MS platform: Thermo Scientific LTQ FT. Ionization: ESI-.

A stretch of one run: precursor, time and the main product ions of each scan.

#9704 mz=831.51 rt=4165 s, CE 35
553.19	100
391.08	57
255.29	34
575.24	29
554.25	24
571.17	18
241.08	17
277.28	16
296.95	16
413.20	10

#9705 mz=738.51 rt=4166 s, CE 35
279.17	100
280.20	15
277.15	14
476.20	12
474.27	3
477.26	3
458.16	2
705.25	2
718.85	1
502.41	1

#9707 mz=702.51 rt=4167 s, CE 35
267.21	100
255.20	29
452.17	16
268.30	14
256.25	5
453.20	3
683.53	3
684.38	2
686.51	2
685.45	2

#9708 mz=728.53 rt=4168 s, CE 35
267.17	100
281.19	42
478.19	18
268.30	13
282.35	11
659.21	7
464.11	4
709.97	4
479.25	3
660.13	3

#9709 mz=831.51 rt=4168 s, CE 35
553.19	100
391.08	81
255.23	51
554.22	27
575.24	24
571.21	23
277.26	18
296.97	18
241.00	16
391.98	13

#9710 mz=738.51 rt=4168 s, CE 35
279.23	100
280.32	17
277.24	15
476.14	10
278.19	4
474.21	3
475.53	3
477.15	3
692.91	1
458.35	1

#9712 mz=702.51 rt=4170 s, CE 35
267.19	100
255.23	27
268.30	14
452.25	12
453.25	5
256.23	3
685.58	2
434.19	2
683.64	2
634.80	1

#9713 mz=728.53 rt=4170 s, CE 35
267.17	100
281.14	54
478.27	16
268.16	16
282.25	10
659.17	8
710.08	4
295.31	3
709.35	3
479.21	3

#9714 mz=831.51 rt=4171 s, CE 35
553.18	100
391.18	60
255.30	45
575.17	23
571.28	21
554.27	19
241.06	17
277.26	15
296.91	12
413.21	10

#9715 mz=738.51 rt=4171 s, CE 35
279.18	100
277.18	19
280.21	17
476.25	13
474.27	5
477.24	4
458.19	4
278.24	3
669.28	3
705.28	2

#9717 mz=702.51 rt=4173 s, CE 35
267.19	100
255.24	29
452.15	16
268.30	16
256.32	4
447.27	2
464.26	2
686.38	2
453.27	2
683.34	2

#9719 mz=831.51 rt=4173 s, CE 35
553.22	100
391.05	64
255.27	41
277.09	22
240.91	20
571.17	19
575.26	18
554.23	17
297.04	16
413.12	14

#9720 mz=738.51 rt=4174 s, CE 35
279.19	100
277.28	18
280.18	16
476.16	15
474.28	5
278.30	5
705.18	3
477.17	3
475.50	2
458.20	2

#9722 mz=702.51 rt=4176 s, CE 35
267.18	100
255.21	28
452.13	15
268.25	12
256.32	4
453.30	3
683.68	2
686.39	2
464.20	2
446.27	1

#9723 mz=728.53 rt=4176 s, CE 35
267.19	100
281.18	47
478.24	15
268.29	15
282.16	8
659.25	8
479.32	5
710.04	5
660.21	4
464.27	3

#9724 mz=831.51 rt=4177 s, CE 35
553.11	100
391.17	74
255.19	44
575.17	23
241.05	21
571.28	21
554.16	17
277.19	16
297.09	16
413.10	16

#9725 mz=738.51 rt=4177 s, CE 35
279.15	100
277.12	16
280.19	15
476.23	14
705.02	5
474.27	4
475.34	3
477.35	3
458.10	2
693.99	1

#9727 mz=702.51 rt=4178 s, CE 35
267.19	100
255.23	32
452.14	14
268.29	14
256.13	5
683.58	3
685.43	3
684.52	2
453.24	2
447.36	2

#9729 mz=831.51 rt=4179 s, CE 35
553.17	100
391.08	65
255.16	31
575.26	22
571.21	22
554.25	19
296.89	16
240.97	15
277.37	11
728.63	10

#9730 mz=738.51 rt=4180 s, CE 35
279.14	100
476.20	18
277.25	18
280.27	17
458.19	5
477.26	5
474.19	5
705.37	4
692.32	3
719.07	2

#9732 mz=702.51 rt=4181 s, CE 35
267.18	100
255.19	26
452.13	14
268.27	12
256.21	3
453.17	3
683.33	2
685.39	2
684.34	2
464.31	2

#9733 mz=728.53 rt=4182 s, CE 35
267.20	100
281.26	41
478.18	16
268.28	13
659.12	8
282.31	7
464.19	4
710.04	4
660.16	4
479.33	4

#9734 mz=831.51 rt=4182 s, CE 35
553.17	100
391.15	64
255.19	49
575.13	24
241.03	21
571.33	20
297.02	20
554.35	20
413.13	14
729.04	10

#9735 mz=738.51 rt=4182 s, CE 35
279.21	100
280.23	21
277.14	21
476.16	12
278.15	6
474.07	5
477.18	4
475.49	4
670.33	2
458.31	2

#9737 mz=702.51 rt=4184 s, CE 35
267.19	100
255.19	31
452.12	18
268.19	15
256.21	5
453.05	3
464.25	2
434.34	2
687.82	1
684.36	1

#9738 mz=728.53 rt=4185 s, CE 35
267.14	100
281.19	45
478.19	18
268.21	13
659.17	8
282.27	6
709.96	5
660.21	5
464.39	5
479.13	5

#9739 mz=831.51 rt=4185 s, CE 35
553.22	100
391.08	65
255.18	38
554.28	30
575.20	28
571.31	25
277.19	23
241.01	17
413.20	16
576.23	7

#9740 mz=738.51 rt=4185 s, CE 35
279.19	100
277.16	27
476.16	17
280.25	15
474.23	5
278.31	5
458.11	3
477.19	3
705.31	2
456.25	1

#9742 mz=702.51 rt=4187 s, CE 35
267.15	100
255.20	26
268.31	14
452.16	13
256.22	4
683.58	3
685.43	2
464.29	2
453.27	2
447.19	2

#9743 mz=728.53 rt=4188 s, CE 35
267.20	100
281.21	50
478.23	17
268.30	16
659.34	8
282.21	7
709.99	7
464.05	5
479.31	4
446.11	2

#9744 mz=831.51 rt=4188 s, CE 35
553.15	100
391.07	63
255.23	46
571.26	28
554.26	26
241.02	19
297.13	18
575.12	17
277.19	15
256.28	10

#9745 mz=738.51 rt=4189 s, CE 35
279.22	100
277.28	24
280.32	20
476.24	14
278.35	9
474.32	5
477.24	4
458.26	3
475.55	2
456.24	1

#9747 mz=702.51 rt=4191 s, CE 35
267.14	100
255.21	33
452.10	20
268.26	14
453.37	4
256.25	4
683.66	3
447.30	3
685.45	2
687.55	2

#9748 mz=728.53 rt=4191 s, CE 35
267.20	100
281.24	53
478.20	17
268.24	13
282.31	7
710.08	5
659.16	4
660.22	3
464.16	3
479.18	3

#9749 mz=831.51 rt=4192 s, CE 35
553.19	100
391.12	62
255.32	46
575.16	33
554.24	24
571.30	23
277.25	20
241.01	19
296.99	13
728.41	11

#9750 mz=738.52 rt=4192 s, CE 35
279.16	100
277.19	24
476.12	19
280.13	15
278.22	6
474.11	4
477.21	3
705.43	3
458.36	2
719.18	1

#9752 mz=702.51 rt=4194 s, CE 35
267.13	100
255.18	25
452.17	13
268.13	12
683.53	3
684.70	3
256.08	3
453.27	3
464.20	2
447.25	2

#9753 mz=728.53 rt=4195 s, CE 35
267.24	100
281.20	52
478.12	17
268.20	16
282.20	6
659.15	5
710.00	4
660.26	3
479.24	3
295.19	3

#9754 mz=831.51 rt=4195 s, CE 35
553.14	100
391.12	75
255.28	47
554.23	26
277.24	24
297.00	19
575.26	18
571.27	17
413.14	17
241.10	15

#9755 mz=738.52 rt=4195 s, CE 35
279.17	100
277.13	27
476.25	18
280.28	16
278.16	6
474.25	5
458.29	4
477.30	2
705.20	2
475.13	1

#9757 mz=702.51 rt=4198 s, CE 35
267.15	100
255.20	28
452.16	16
268.25	12
256.24	5
685.55	4
683.97	2
447.19	2
453.22	2
682.96	2

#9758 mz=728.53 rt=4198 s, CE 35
267.12	100
281.17	47
478.21	15
268.28	12
282.25	8
659.30	4
660.38	4
479.10	4
253.22	3
710.08	3

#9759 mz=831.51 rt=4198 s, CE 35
553.21	100
391.05	60
255.34	43
575.16	22
277.18	21
297.12	19
571.28	18
240.93	16
554.14	15
413.22	14

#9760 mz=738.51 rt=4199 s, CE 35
279.24	100
277.26	27
280.30	23
476.16	15
278.43	6
474.23	6
477.29	4
456.30	3
705.28	3
475.23	2

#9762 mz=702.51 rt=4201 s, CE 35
267.18	100
255.17	28
452.09	15
268.27	11
453.14	5
256.26	4
683.30	2
447.19	2
464.18	2
684.48	2

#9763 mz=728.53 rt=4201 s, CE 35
267.21	100
281.16	58
478.20	21
268.14	16
282.28	8
659.12	7
479.18	4
295.18	4
464.11	4
710.24	3

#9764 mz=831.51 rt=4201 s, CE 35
553.21	100
391.24	63
255.17	54
571.29	28
575.06	21
296.94	20
241.04	17
554.22	16
277.26	16
392.26	15

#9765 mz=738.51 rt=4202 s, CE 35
279.20	100
277.17	26
280.27	21
476.13	14
474.11	9
278.31	7
477.12	3
705.19	3
458.28	3
475.09	3

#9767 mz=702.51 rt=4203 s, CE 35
267.22	100
255.20	27
268.19	14
452.24	14
256.26	4
453.24	3
684.46	3
683.31	2
685.51	2
447.21	2

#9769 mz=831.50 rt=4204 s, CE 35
553.22	100
391.14	66
255.30	51
575.20	41
241.05	25
554.34	25
571.30	23
413.23	16
277.13	15
392.22	14

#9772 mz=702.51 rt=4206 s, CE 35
267.17	100
255.16	29
452.11	16
268.16	12
256.22	4
685.61	3
447.17	3
464.28	2
683.46	2
453.12	2

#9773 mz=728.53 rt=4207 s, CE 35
267.17	100
281.24	46
478.18	18
268.23	13
282.20	8
659.22	7
710.06	6
464.21	5
479.20	4
668.05	3

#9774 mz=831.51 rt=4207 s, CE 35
553.19	100
391.13	53
255.28	39
575.19	26
241.06	22
554.33	21
571.17	20
297.06	15
277.27	11
728.97	9

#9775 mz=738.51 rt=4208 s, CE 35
279.27	100
277.27	29
280.28	24
476.25	23
278.23	5
475.43	4
474.26	4
705.30	3
261.24	1
692.03	1

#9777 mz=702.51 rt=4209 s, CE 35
267.24	100
255.24	29
452.17	17
268.21	15
256.29	4
685.51	3
684.51	3
453.21	2
687.45	2
449.40	2

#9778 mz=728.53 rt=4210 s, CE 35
267.19	100
281.19	51
478.16	15
268.34	11
282.14	7
464.10	5
659.18	4
479.22	4
709.79	4
667.44	4

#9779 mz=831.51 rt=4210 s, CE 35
553.20	100
391.09	64
255.26	42
575.25	27
571.21	27
277.14	22
554.31	21
240.95	16
297.05	15
576.13	13

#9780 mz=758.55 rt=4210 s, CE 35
712.34	100
427.32	4
713.33	4
669.29	3
725.20	2
428.43	2
426.64	1
710.92	1

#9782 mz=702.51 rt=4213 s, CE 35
267.14	100
255.26	30
452.16	17
268.29	12
256.29	4
685.67	4
684.74	3
683.37	2
453.20	2
434.28	2

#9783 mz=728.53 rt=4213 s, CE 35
267.22	100
281.27	49
478.21	21
268.24	16
282.28	9
479.26	5
464.19	4
659.23	4
295.21	3
660.30	3

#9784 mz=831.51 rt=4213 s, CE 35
553.20	100
391.14	57
255.18	38
554.28	23
571.26	22
297.03	16
392.15	15
575.26	14
277.26	13
241.07	10

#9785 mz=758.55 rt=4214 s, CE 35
712.30	100
427.30	5
725.33	3
669.24	3
713.17	2
670.17	1
347.90	1

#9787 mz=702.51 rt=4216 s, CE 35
267.21	100
255.19	33
452.20	16
268.22	16
256.18	5
683.55	3
448.13	2
464.23	2
702.41	1
655.36	1

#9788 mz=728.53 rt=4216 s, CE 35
267.20	100
281.28	48
478.23	13
268.26	13
659.18	8
282.31	8
464.19	5
710.06	4
295.27	4
660.32	3

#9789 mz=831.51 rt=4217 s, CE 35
553.18	100
391.12	51
255.20	42
575.22	31
571.31	28
554.19	26
277.24	22
241.04	19
297.02	18
413.01	12

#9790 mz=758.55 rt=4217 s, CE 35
712.39	100
427.35	4
713.48	3
725.31	2
670.22	2
669.14	2
688.88	2
428.25	1
426.36	1

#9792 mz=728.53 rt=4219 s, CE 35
267.15	100
281.18	50
268.12	14
478.30	13
659.25	10
710.00	5
464.20	4
282.29	4
295.32	4
660.42	3

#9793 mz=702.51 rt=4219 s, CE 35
267.17	100
255.15	29
452.20	16
268.26	16
256.20	5
464.11	3
453.24	3
685.47	3
683.52	2
684.61	2

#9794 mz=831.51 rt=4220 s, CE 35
553.21	100
391.10	68
255.25	39
571.28	33
575.16	33
554.21	29
240.93	19
277.19	19
297.09	13
392.22	11

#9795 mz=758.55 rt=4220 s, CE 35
712.29	100
427.44	4
725.32	4
711.12	2
713.22	2
669.33	1
690.88	1

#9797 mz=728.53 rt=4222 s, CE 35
267.19	100
281.20	47
478.09	13
268.26	11
282.29	9
659.24	7
709.93	5
295.30	3
479.14	3
464.08	3

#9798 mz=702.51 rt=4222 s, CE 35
267.16	100
255.20	31
452.10	19
268.13	12
256.15	4
683.51	4
453.24	4
686.49	3
684.51	2
447.32	2

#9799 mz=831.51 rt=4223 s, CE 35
553.17	100
391.14	65
255.28	42
575.20	28
571.18	26
554.14	24
297.02	20
241.05	18
413.21	12
277.21	11

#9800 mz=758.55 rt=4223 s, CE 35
712.30	100
427.28	4
713.38	2
725.38	2
668.85	1
669.61	1

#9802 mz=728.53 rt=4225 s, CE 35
267.15	100
281.15	48
478.30	18
268.16	14
282.31	6
710.14	6
464.35	5
659.26	4
683.12	4
680.95	3

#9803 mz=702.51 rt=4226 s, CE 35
267.19	100
255.25	28
452.23	14
268.28	13
256.21	5
685.57	4
453.25	3
684.65	1
683.30	1
633.81	1

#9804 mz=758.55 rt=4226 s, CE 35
712.30	100
427.25	3
713.27	2
669.26	2
725.41	1
670.35	1

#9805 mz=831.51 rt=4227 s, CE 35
553.24	100
391.08	57
255.22	30
575.19	27
571.28	25
554.25	19
296.97	17
769.47	15
277.23	15
413.16	13

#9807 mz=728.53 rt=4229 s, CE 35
267.16	100
281.16	49
268.23	19
478.23	17
659.12	10
282.18	7
709.85	5
295.22	5
683.19	5
479.16	4

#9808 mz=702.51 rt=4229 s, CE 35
267.17	100
255.18	30
268.24	17
452.25	17
256.28	4
684.67	3
447.26	2
445.96	2
453.26	2
464.31	2

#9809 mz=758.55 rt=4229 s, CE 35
712.26	100
427.27	4
713.28	2
428.18	1
725.38	1
669.19	1
739.19	1
348.81	1

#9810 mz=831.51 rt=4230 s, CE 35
553.16	100
391.04	51
255.23	29
554.16	23
571.38	22
575.02	17
240.90	14
297.02	11
277.15	11
728.79	10

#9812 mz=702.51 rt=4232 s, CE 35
267.18	100
255.21	27
452.17	17
268.30	11
685.50	5
256.24	3
453.15	3
683.59	2
464.18	2
434.24	2

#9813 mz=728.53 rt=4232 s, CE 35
267.19	100
281.18	47
478.32	16
268.26	16
659.26	9
282.27	8
710.06	7
295.16	5
479.29	4
464.12	4

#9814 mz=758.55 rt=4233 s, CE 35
712.28	100
427.39	4
711.24	2
725.07	2
426.40	1
669.44	1
713.16	1

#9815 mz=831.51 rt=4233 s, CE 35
553.16	100
391.12	62
255.21	51
554.24	28
575.24	25
571.29	21
241.01	20
297.08	19
277.13	16
728.78	14

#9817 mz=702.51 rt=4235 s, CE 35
267.14	100
255.29	28
452.13	16
268.15	13
453.22	3
256.32	3
683.65	3
685.55	2
448.29	2
684.89	2

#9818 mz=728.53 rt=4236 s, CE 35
267.14	100
281.20	53
268.13	14
478.19	14
709.95	8
282.30	7
659.35	6
668.05	6
464.27	3
682.89	3

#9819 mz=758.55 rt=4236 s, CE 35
712.32	100
427.36	2
669.14	2
713.26	1
725.34	1

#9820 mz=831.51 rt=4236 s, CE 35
553.18	100
391.15	48
255.17	41
554.23	23
575.19	22
571.31	22
277.17	17
241.06	16
297.05	14
413.24	11

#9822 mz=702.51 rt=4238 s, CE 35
267.17	100
255.21	25
452.25	15
268.31	12
683.54	4
256.25	3
453.18	3
684.46	3
685.54	3
464.30	2

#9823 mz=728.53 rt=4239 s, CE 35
267.21	100
281.22	42
478.11	17
268.26	15
282.27	10
659.19	6
710.00	6
479.32	5
660.34	3
295.26	3

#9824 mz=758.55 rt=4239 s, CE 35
712.33	100
427.29	4
669.26	2

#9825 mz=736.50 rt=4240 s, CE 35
279.20	100
277.21	72
476.20	16
474.18	14
280.23	13
278.15	8
668.13	7
690.29	5
719.20	4
477.21	3

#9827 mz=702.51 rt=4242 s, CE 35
267.18	100
255.26	30
268.31	14
452.26	12
685.42	4
683.56	2
684.53	2
447.38	2
453.22	2
256.30	2

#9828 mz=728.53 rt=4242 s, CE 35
267.19	100
281.16	47
478.23	15
268.18	13
659.35	7
282.36	6
710.29	4
709.67	4
464.25	4
479.28	4

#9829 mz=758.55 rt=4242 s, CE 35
712.32	100
427.40	2
713.39	2
725.28	1

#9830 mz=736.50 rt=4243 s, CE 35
279.17	100
277.14	93
280.24	21
476.23	18
474.24	15
278.34	13
668.25	9
456.18	5
458.07	4
688.54	4

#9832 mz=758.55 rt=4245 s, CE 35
712.32	100
427.21	2
669.38	2
725.26	1

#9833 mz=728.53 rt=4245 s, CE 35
267.19	100
281.20	49
478.26	16
268.26	15
282.38	7
710.06	7
659.25	6
668.03	4
464.19	3
479.20	3

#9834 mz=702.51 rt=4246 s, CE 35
267.10	100
255.14	33
452.29	15
268.12	15
256.32	4
683.67	4
453.30	3
464.13	3
685.56	2
656.88	2

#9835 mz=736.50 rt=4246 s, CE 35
279.23	100
277.21	68
278.33	18
474.23	15
667.95	12
476.20	11
280.34	10
475.50	4
477.23	4
668.95	3

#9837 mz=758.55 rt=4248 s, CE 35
712.34	100
713.29	2
427.27	2
669.25	1
711.26	1

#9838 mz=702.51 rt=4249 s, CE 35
267.16	100
255.18	24
268.20	14
452.17	11
685.57	3
256.04	3
683.36	3
655.59	3
453.10	3
447.19	2

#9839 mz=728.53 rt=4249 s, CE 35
267.20	100
281.22	47
268.24	15
478.28	14
282.19	8
659.11	6
710.02	5
479.22	3
464.21	3
465.17	3

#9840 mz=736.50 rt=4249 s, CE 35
279.18	100
277.16	91
476.22	19
280.31	17
278.22	14
474.22	14
668.34	7
689.30	7
690.32	3
667.51	3

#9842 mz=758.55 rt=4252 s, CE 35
712.27	100
427.27	3
669.37	1
725.34	1

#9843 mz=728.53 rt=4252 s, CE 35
267.18	100
281.15	49
478.26	17
268.20	15
659.25	6
710.23	6
282.22	6
709.61	3
479.17	3
464.27	3

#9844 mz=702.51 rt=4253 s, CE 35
267.15	100
255.13	27
452.20	16
268.26	12
683.47	5
256.21	5
685.69	3
453.47	2
464.08	2
687.50	2

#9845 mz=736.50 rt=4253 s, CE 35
279.18	100
277.15	96
278.35	25
474.19	19
280.29	18
476.29	15
667.85	7
477.19	5
458.31	4
689.67	3

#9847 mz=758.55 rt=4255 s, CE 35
712.35	100
713.40	3
427.21	2
669.23	2
426.15	2
725.40	1

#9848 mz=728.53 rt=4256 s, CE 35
267.15	100
281.21	52
478.22	18
268.26	14
282.28	6
710.05	6
659.35	5
464.08	4
295.35	4
479.27	4

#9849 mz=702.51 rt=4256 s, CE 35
267.15	100
255.15	27
268.15	14
452.08	13
683.55	4
256.13	3
464.26	2
447.28	2
453.28	2
685.52	2

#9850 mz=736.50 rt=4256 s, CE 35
279.17	100
277.12	88
474.18	17
476.14	17
278.05	14
280.20	11
667.89	4
689.64	4
475.25	3
456.05	3

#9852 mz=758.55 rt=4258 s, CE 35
712.27	100
427.30	3
713.24	1
669.27	1
710.64	1

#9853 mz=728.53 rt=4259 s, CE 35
267.13	100
281.12	43
268.26	16
478.19	12
282.22	8
710.02	6
659.28	4
464.14	4
479.30	3
253.24	3

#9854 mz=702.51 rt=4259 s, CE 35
267.14	100
255.18	27
268.22	13
452.25	11
683.52	4
256.25	4
685.56	3
684.46	3
453.32	2
686.74	2

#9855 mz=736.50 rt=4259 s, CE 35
277.11	100
279.25	97
476.21	20
278.24	14
474.09	12
280.24	11
475.17	6
477.13	6
668.20	5
667.47	3
